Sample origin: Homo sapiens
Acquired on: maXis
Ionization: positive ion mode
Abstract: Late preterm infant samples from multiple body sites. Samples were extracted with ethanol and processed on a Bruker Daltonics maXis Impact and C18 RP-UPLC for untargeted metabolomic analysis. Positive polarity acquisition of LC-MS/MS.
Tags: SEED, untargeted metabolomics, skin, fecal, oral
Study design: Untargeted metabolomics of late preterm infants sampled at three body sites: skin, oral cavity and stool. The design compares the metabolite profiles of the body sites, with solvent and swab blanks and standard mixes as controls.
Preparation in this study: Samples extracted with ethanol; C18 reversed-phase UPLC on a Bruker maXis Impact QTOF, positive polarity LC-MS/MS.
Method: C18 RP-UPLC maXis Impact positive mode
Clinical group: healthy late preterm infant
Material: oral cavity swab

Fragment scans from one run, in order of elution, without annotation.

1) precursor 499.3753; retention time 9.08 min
	(499.377,100)
	(497.365,24)
	(149.057,5)
	(459.325,5)
	(261.104,4)

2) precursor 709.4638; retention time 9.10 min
	(709.462,100)
	(365.136,80)
	(366.139,20)
	(707.398,13)
	(357.261,12)
	(707.483,11)
	(401.288,10)
	(323.087,8)
	(279.059,6)
	(184.072,6)

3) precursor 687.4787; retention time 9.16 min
	(115.075,100)
	(684.454,61)
	(685.464,43)
	(684.962,40)
	(445.277,32)
	(387.244,28)
	(175.133,26)
	(561.358,21)
	(503.322,18)
	(329.196,18)

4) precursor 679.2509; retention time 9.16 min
	(365.136,100)
	(337.105,50)
	(366.139,24)
	(338.108,9)
	(677.460,4)
	(367.142,3)
	(87.045,3)
	(117.092,3)

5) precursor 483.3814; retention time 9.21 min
	(483.382,100)
	(481.364,15)
	(480.555,6)
	(163.076,6)
	(105.032,4)
	(481.313,4)
	(480.363,3)

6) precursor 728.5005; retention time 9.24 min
	(728.499,100)
	(389.253,5)
	(117.091,5)
	(447.293,5)
	(175.132,4)
	(184.073,4)
	(725.469,4)
	(563.378,4)
	(505.333,4)
	(724.968,4)

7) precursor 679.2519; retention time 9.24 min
	(365.136,100)
	(337.105,46)
	(366.140,22)
	(338.109,8)
	(367.139,4)

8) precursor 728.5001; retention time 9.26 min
	(728.499,100)
	(447.293,6)
	(505.335,5)
	(337.104,5)
	(117.091,4)
	(389.251,4)
	(175.133,3)
	(621.414,3)
	(563.375,3)
	(233.175,2)

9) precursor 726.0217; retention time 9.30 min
	(723.479,100)
	(337.103,69)
	(724.478,64)
	(447.292,45)
	(117.092,41)
	(175.133,41)
	(505.332,37)
	(563.374,32)
	(115.075,29)
	(389.249,27)

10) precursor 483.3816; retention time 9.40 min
	(483.380,100)
	(163.075,6)
	(480.548,5)
	(481.390,4)
	(105.032,3)
	(481.278,2)
	(481.342,2)
	(109.101,2)

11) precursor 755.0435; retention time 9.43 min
	(184.074,100)
	(753.489,83)
	(447.293,50)
	(505.336,49)
	(117.091,47)
	(175.133,44)
	(563.375,39)
	(389.250,35)
	(157.123,34)
	(621.419,34)

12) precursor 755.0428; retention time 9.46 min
	(117.091,100)
	(563.378,90)
	(184.074,86)
	(505.336,80)
	(447.293,75)
	(753.492,75)
	(175.133,68)
	(389.252,66)
	(621.420,54)
	(233.176,46)

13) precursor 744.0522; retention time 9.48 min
	(175.133,100)
	(117.092,98)
	(447.293,89)
	(505.334,88)
	(389.251,75)
	(621.418,75)
	(563.378,67)
	(115.075,65)
	(233.175,62)
	(184.073,50)

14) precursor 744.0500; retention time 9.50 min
	(117.091,100)
	(115.075,85)
	(447.292,79)
	(389.252,76)
	(505.335,73)
	(175.134,67)
	(184.074,57)
	(563.375,49)
	(679.460,48)
	(621.419,47)

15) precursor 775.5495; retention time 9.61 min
	(117.091,100)
	(175.133,88)
	(389.251,76)
	(505.334,73)
	(184.074,72)
	(447.294,64)
	(679.462,44)
	(563.376,43)
	(233.176,42)
	(157.122,40)

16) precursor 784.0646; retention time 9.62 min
	(184.074,100)
	(117.092,25)
	(175.134,22)
	(505.334,16)
	(679.465,16)
	(621.419,16)
	(389.253,15)
	(447.293,15)
	(233.176,13)
	(563.371,13)

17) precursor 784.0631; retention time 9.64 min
	(184.074,100)
	(175.133,42)
	(117.092,42)
	(447.294,37)
	(389.251,35)
	(505.336,31)
	(563.375,31)
	(679.459,30)
	(186.125,25)
	(233.175,24)

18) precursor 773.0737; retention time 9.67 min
	(117.091,100)
	(447.294,89)
	(175.133,76)
	(505.335,73)
	(389.252,67)
	(563.377,62)
	(621.417,60)
	(115.076,57)
	(679.461,51)
	(233.175,44)

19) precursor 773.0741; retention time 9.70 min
	(117.091,100)
	(175.134,87)
	(447.292,87)
	(389.252,77)
	(505.334,77)
	(115.076,72)
	(563.378,71)
	(621.419,62)
	(233.175,53)
	(771.518,52)

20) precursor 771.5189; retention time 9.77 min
	(771.520,100)
	(117.092,9)
	(87.045,7)
	(447.293,7)
	(505.334,6)
	(184.074,6)
	(621.417,5)
	(115.074,5)
	(679.464,5)
	(157.123,5)

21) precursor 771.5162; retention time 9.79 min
	(771.519,100)
	(117.092,7)
	(115.076,6)
	(87.045,6)
	(184.073,6)
	(505.334,6)
	(563.381,5)
	(621.421,4)
	(175.131,4)
	(769.556,4)

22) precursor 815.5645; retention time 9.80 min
	(815.563,100)
	(117.092,6)
	(389.250,6)
	(505.334,5)
	(447.294,5)
	(563.375,5)
	(175.133,4)
	(184.075,4)
	(679.457,4)
	(186.126,4)

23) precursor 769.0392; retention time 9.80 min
	(184.072,100)
	(767.511,93)
	(117.091,36)
	(627.536,36)
	(87.046,35)
	(337.110,30)
	(233.172,26)
	(203.127,25)
	(157.122,24)
	(175.133,23)

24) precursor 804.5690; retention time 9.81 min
	(802.888,100)
	(117.091,57)
	(175.134,45)
	(447.294,40)
	(389.254,37)
	(679.456,33)
	(563.378,31)
	(621.420,30)
	(233.174,29)
	(795.541,28)

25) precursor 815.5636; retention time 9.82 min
	(815.563,100)
	(447.293,6)
	(505.337,6)
	(621.420,6)
	(389.251,6)
	(563.377,6)
	(679.461,5)
	(117.091,5)
	(175.133,4)
	(737.503,4)

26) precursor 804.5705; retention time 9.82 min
	(802.892,100)
	(117.091,64)
	(447.294,58)
	(389.252,54)
	(175.133,53)
	(563.380,50)
	(621.421,44)
	(505.336,43)
	(679.462,40)
	(737.505,36)

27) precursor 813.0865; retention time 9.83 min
	(505.336,100)
	(117.091,80)
	(175.134,75)
	(563.377,69)
	(447.295,69)
	(621.418,61)
	(389.250,53)
	(679.461,47)
	(737.502,45)
	(186.125,41)

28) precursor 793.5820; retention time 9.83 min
	(117.091,100)
	(175.134,77)
	(108.087,58)
	(157.122,41)
	(115.076,40)
	(99.081,40)
	(233.175,39)
	(184.074,38)
	(87.045,34)
	(137.106,23)

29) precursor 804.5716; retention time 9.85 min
	(117.091,100)
	(175.133,91)
	(447.292,89)
	(389.251,81)
	(505.336,75)
	(802.890,73)
	(679.461,68)
	(621.418,67)
	(563.376,66)
	(233.175,56)

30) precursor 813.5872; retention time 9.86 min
	(447.293,100)
	(117.091,96)
	(563.376,88)
	(389.252,79)
	(505.333,76)
	(679.462,74)
	(175.134,68)
	(737.502,63)
	(621.418,58)
	(233.176,53)

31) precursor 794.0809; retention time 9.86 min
	(117.092,100)
	(108.086,73)
	(175.133,69)
	(157.123,44)
	(233.174,38)
	(87.045,37)
	(115.076,35)
	(99.081,30)
	(137.107,27)
	(291.217,14)

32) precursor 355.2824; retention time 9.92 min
	(355.281,100)
	(354.407,18)
	(355.393,4)

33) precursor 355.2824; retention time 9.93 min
	(355.283,100)
	(105.034,11)
	(308.898,5)

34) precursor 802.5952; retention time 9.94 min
	(801.041,100)
	(800.542,95)
	(117.091,40)
	(447.294,37)
	(175.133,34)
	(505.334,31)
	(563.379,30)
	(389.251,28)
	(679.460,25)
	(621.418,23)

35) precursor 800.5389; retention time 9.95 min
	(800.538,100)
	(117.091,27)
	(447.292,22)
	(175.133,20)
	(563.378,20)
	(505.334,17)
	(621.418,15)
	(389.254,15)
	(233.174,15)
	(737.502,15)

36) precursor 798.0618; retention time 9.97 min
	(117.092,100)
	(467.309,97)
	(175.133,88)
	(525.350,81)
	(438.289,80)
	(795.546,77)
	(409.267,70)
	(447.298,63)
	(563.376,57)
	(87.045,56)

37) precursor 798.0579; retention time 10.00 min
	(795.543,100)
	(117.091,95)
	(496.329,87)
	(175.133,82)
	(467.310,81)
	(447.294,65)
	(525.350,65)
	(409.268,61)
	(389.251,58)
	(467.813,57)

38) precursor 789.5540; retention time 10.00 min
	(184.074,100)
	(117.091,52)
	(175.133,49)
	(108.086,40)
	(233.176,36)
	(115.075,33)
	(157.123,31)
	(99.080,29)
	(137.107,26)
	(87.045,24)

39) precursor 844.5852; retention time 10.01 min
	(844.585,100)
	(447.294,8)
	(563.380,7)
	(679.458,7)
	(621.419,6)
	(737.505,6)
	(505.335,6)
	(117.091,5)
	(175.133,5)
	(389.252,5)

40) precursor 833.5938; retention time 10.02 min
	(117.092,100)
	(175.134,76)
	(447.294,57)
	(505.334,54)
	(563.378,53)
	(157.123,53)
	(389.252,51)
	(737.503,44)
	(621.418,44)
	(115.076,42)

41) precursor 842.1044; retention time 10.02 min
	(117.092,100)
	(679.462,92)
	(505.335,90)
	(621.419,88)
	(447.292,84)
	(563.380,79)
	(389.252,71)
	(175.132,67)
	(233.175,53)
	(157.124,52)

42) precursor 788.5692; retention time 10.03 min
	(184.073,100)
	(175.132,50)
	(117.091,49)
	(115.075,31)
	(108.085,29)
	(445.234,25)
	(233.175,23)
	(137.107,23)
	(157.123,21)
	(87.045,19)

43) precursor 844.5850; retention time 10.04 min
	(844.585,100)
	(505.333,7)
	(447.294,7)
	(563.378,7)
	(679.460,6)
	(621.420,6)
	(117.092,6)
	(737.503,5)
	(389.252,5)
	(186.125,5)

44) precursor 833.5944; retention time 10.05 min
	(117.091,100)
	(175.133,77)
	(621.419,57)
	(447.293,57)
	(157.123,53)
	(563.376,50)
	(505.334,49)
	(233.175,49)
	(389.252,48)
	(679.461,46)

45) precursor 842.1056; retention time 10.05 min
	(447.294,100)
	(117.091,96)
	(175.133,93)
	(621.416,89)
	(505.337,87)
	(563.375,87)
	(679.461,71)
	(737.502,61)
	(389.252,59)
	(157.122,51)

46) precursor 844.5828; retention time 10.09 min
	(844.584,100)
	(447.294,7)
	(679.462,7)
	(505.334,7)
	(563.377,7)
	(621.419,6)
	(389.252,5)
	(737.502,5)
	(117.091,5)
	(186.125,5)

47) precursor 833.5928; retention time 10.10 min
	(117.092,100)
	(175.133,86)
	(447.293,67)
	(505.335,58)
	(563.376,54)
	(389.251,54)
	(679.460,52)
	(621.417,47)
	(157.122,47)
	(115.075,47)

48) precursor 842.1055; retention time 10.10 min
	(447.294,100)
	(505.334,96)
	(679.460,96)
	(621.419,91)
	(117.091,89)
	(563.378,88)
	(175.133,81)
	(737.502,76)
	(389.252,68)
	(233.174,65)

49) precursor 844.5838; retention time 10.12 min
	(844.584,100)
	(505.335,7)
	(447.293,7)
	(563.379,6)
	(621.420,6)
	(679.462,6)
	(117.091,6)
	(389.251,5)
	(737.500,5)
	(175.134,5)

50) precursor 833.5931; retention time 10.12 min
	(117.091,100)
	(175.133,86)
	(447.292,73)
	(830.063,73)
	(389.251,71)
	(563.376,61)
	(505.335,61)
	(621.418,58)
	(679.459,53)
	(233.175,48)

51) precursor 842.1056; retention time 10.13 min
	(117.091,100)
	(505.335,88)
	(563.376,84)
	(447.292,83)
	(621.419,79)
	(679.458,78)
	(175.133,73)
	(389.251,71)
	(737.503,66)
	(186.124,53)

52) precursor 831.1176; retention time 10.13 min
	(829.560,100)
	(117.091,60)
	(447.294,49)
	(505.335,46)
	(175.133,44)
	(679.462,41)
	(621.419,36)
	(389.253,35)
	(563.375,31)
	(737.503,30)

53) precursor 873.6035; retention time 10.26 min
	(873.603,100)
	(679.461,9)
	(621.418,8)
	(505.333,8)
	(563.374,8)
	(447.291,8)
	(737.501,7)
	(389.252,7)
	(175.133,7)
	(117.091,6)

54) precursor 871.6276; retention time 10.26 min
	(117.091,100)
	(505.335,87)
	(621.419,83)
	(447.293,81)
	(563.376,81)
	(175.133,80)
	(679.460,76)
	(737.499,65)
	(795.545,56)
	(389.249,55)

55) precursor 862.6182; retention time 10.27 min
	(117.091,100)
	(175.132,97)
	(115.076,68)
	(157.122,63)
	(563.376,63)
	(389.252,62)
	(447.293,60)
	(679.462,56)
	(505.332,55)
	(621.418,54)

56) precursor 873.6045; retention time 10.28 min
	(873.605,100)
	(621.418,9)
	(447.293,8)
	(563.376,8)
	(679.461,7)
	(117.091,7)
	(505.333,7)
	(737.503,7)
	(389.251,6)
	(186.125,5)

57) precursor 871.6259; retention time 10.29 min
	(175.133,100)
	(679.460,88)
	(117.091,85)
	(505.335,83)
	(563.376,83)
	(621.419,81)
	(447.293,79)
	(186.125,70)
	(737.499,69)
	(233.175,60)

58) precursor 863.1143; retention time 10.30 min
	(117.091,100)
	(175.134,89)
	(157.122,60)
	(505.336,60)
	(447.293,59)
	(621.418,56)
	(389.251,55)
	(563.376,53)
	(679.461,52)
	(233.176,51)

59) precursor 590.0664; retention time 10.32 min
	(590.067,100)
	(174.074,12)
	(232.114,9)
	(249.065,8)
	(203.093,7)
	(563.378,7)
	(447.294,7)
	(505.332,7)
	(389.250,5)
	(305.175,5)

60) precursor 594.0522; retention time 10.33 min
	(590.737,100)
	(591.069,58)
	(590.405,39)
	(249.064,34)
	(174.072,29)
	(591.404,22)
	(203.095,20)
	(175.071,20)
	(307.103,20)
	(209.032,17)
